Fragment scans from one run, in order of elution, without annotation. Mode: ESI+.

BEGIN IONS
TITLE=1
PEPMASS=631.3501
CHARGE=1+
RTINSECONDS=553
85.0656 86
91.8649 52
100.1130 100
121.1018 48
126.0378 120
130.0595 49
180.0642 169
235.0890 87
296.1463 59
342.3876 58
387.2109 90
435.1693 80
542.3061 101
612.4567 70
631.3527 999
END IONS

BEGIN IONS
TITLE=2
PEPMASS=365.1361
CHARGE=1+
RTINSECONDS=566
80.9819 111
80.9861 130
141.0021 69
326.8280 65
336.8026 65
365.1369 999
END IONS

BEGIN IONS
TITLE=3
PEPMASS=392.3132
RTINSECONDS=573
128.8562 38
184.9426 241
236.1645 106
250.1799 68
318.8566 42
360.0099 47
392.3150 999
END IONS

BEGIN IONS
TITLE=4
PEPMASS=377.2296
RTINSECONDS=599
57.0704 999
62.9050 58
81.9508 139
156.1387 586
258.1117 60
296.3607 56
303.2519 60
345.1686 107
373.1842 57
END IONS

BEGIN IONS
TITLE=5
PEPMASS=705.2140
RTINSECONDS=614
61.0113 65
73.0476 215
91.0576 999
92.0571 125
93.0544 110
114.0741 187
167.0562 152
223.0662 146
224.0675 88
225.0446 176
226.0452 101
246.1349 64
285.0107 70
286.0116 135
287.0121 114
299.0615 80
300.0625 163
301.0617 121
305.0172 78
355.0686 101
356.0750 125
357.0692 180
358.0715 124
359.0309 85
361.0285 132
362.0308 109
373.1011 79
410.7359 67
432.0869 88
470.4475 67
END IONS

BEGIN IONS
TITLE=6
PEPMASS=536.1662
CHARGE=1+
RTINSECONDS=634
73.0472 114
91.0576 530
114.0738 76
149.0452 202
167.0559 609
221.0852 33
223.0644 62
225.0438 98
239.0956 99
267.0003 53
281.0516 137
283.0312 159
299.0626 999
344.9778 129
359.0299 60
415.0375 83
END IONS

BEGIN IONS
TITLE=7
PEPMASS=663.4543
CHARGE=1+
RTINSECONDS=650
57.0705 721
147.1177 65
168.8196 55
225.0240 67
234.1655 56
251.0500 74
295.9720 66
306.3161 59
327.0787 999
327.1126 60
383.1419 507
439.2034 608
495.2670 950
551.3303 661
607.3961 307
END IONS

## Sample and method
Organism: Cyanobacteria
MS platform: Q Exactive
Preparation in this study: Crude extract and SPE fractions of cyanobacterium; C18 Kinetex 100 x 2.1 mm 1.6 um column; Q Exactive positive mode data-dependent MS2 with varying top-N; 5 uL injection.
This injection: method: Q Exactive positive, data-dependent top 4
Project: Cyanobacteria 2286 metabolomics on Q Exactive
MassIVE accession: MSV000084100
